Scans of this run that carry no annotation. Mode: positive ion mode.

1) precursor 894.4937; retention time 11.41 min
ion 184.0738: 100.00
ion 86.0972: 20.03
ion 894.4952: 10.67
ion 125.0003: 10.20
ion 91.9303: 3.58
ion 185.0771: 2.68

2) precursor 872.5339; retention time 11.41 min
ion 184.0738: 100.00
ion 86.0972: 20.07
ion 146.9818: 11.29
ion 804.5522: 11.10
ion 125.0002: 10.67
ion 91.9298: 10.24
ion 872.5241: 8.49
ion 621.4874: 2.65
ion 185.0771: 2.42
ion 95.0862: 2.38
ion 450.2473: 1.64
ion 745.4776: 1.64
ion 805.5515: 1.58
ion 245.0483: 1.34

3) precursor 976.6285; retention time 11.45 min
ion 184.0738: 100.00
ion 86.0972: 19.46
ion 918.5767: 15.16
ion 125.0000: 8.31
ion 919.5723: 7.38
ion 185.0772: 2.61
ion 91.9321: 2.13
ion 198.0896: 1.59
ion 298.7794: 1.41
ion 561.3992: 1.36
ion 549.9233: 1.29
ion 281.2266: 1.18
ion 280.8748: 1.11
ion 74.9076: 1.07
ion 71.0736: 1.00

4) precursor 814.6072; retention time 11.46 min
ion 184.0737: 100.00
ion 86.0972: 17.64
ion 756.5554: 13.45
ion 125.0002: 8.06
ion 757.5579: 4.45
ion 60.0817: 3.88
ion 185.0779: 2.99
ion 91.9314: 1.91
ion 104.1076: 1.60

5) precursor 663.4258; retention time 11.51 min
ion 59.0613: 100.00
ion 91.9338: 22.44
ion 91.9272: 14.37
ion 184.0743: 5.61
ion 136.8717: 4.26
ion 213.8393: 3.92
ion 64.9148: 3.47
ion 64.9881: 3.00

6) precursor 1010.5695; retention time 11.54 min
ion 184.0738: 100.00
ion 86.0973: 24.11
ion 125.0003: 14.28
ion 1010.5765: 13.04
ion 942.5645: 2.42
ion 973.5750: 2.35
ion 974.5879: 2.28
ion 185.0783: 2.23
ion 71.0736: 2.01
ion 98.9846: 1.82
ion 198.0892: 1.81
ion 431.7853: 1.76
ion 975.5663: 1.76
ion 862.9890: 1.69
ion 502.8108: 1.61
ion 178.9146: 1.57
ion 243.2396: 1.47
ion 91.9320: 1.47
ion 310.1805: 1.42
ion 123.9971: 1.34
ion 183.1975: 1.31

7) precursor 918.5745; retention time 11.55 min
ion 184.0738: 100.00
ion 86.0972: 19.54
ion 918.5785: 15.31
ion 125.0003: 10.88
ion 185.0774: 3.08
ion 71.0737: 1.61
ion 104.1077: 1.57
ion 91.9307: 1.43

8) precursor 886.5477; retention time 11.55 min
ion 184.0738: 100.00
ion 86.0972: 25.22
ion 886.5486: 15.60
ion 125.0003: 11.13
ion 198.0896: 3.67
ion 91.9280: 3.31
ion 185.0770: 2.87
ion 91.9341: 1.96
ion 850.5706: 1.93
ion 104.1076: 1.63
ion 804.5590: 1.16
ion 582.1636: 1.01
ion 482.9151: 1.01

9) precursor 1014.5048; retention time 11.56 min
ion 184.0738: 100.00
ion 86.0972: 22.77
ion 125.0004: 13.49
ion 1014.5179: 11.23
ion 91.9307: 7.42
ion 185.0770: 6.88
ion 98.9850: 2.01
ion 71.0739: 1.52
ion 978.5342: 1.22
ion 545.3192: 1.03

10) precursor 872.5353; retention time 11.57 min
ion 184.0738: 100.00
ion 86.0972: 23.60
ion 146.9822: 11.51
ion 872.5303: 10.39
ion 125.0002: 9.77
ion 804.5509: 7.97
ion 91.9316: 4.82
ion 621.4838: 4.78
ion 185.0775: 4.17
ion 805.5490: 1.91
ion 81.0707: 1.83
ion 71.0738: 1.72
ion 645.1625: 1.11
ion 662.2473: 1.09
ion 95.0863: 1.08

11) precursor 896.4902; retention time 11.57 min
ion 184.0737: 100.00
ion 86.0972: 18.77
ion 896.4917: 12.37
ion 125.0003: 12.35
ion 91.9305: 10.80
ion 185.0774: 5.40
ion 146.9824: 1.56
ion 567.5924: 1.38
ion 351.7457: 1.28
ion 98.9850: 1.22
ion 280.8651: 1.21

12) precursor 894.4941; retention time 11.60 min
ion 184.0738: 100.00
ion 86.0972: 19.82
ion 894.5023: 12.35
ion 125.0003: 11.98
ion 91.9309: 10.91
ion 185.0763: 1.99
ion 104.1077: 1.40
ion 335.1138: 1.23

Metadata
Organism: Homo sapiens
MS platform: Q-Exactive
Preparation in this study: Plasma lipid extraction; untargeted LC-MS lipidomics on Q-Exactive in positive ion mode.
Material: plasma
Method: positive mode LC-MS, Q-Exactive
Clinical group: early-stage lung cancer
Title: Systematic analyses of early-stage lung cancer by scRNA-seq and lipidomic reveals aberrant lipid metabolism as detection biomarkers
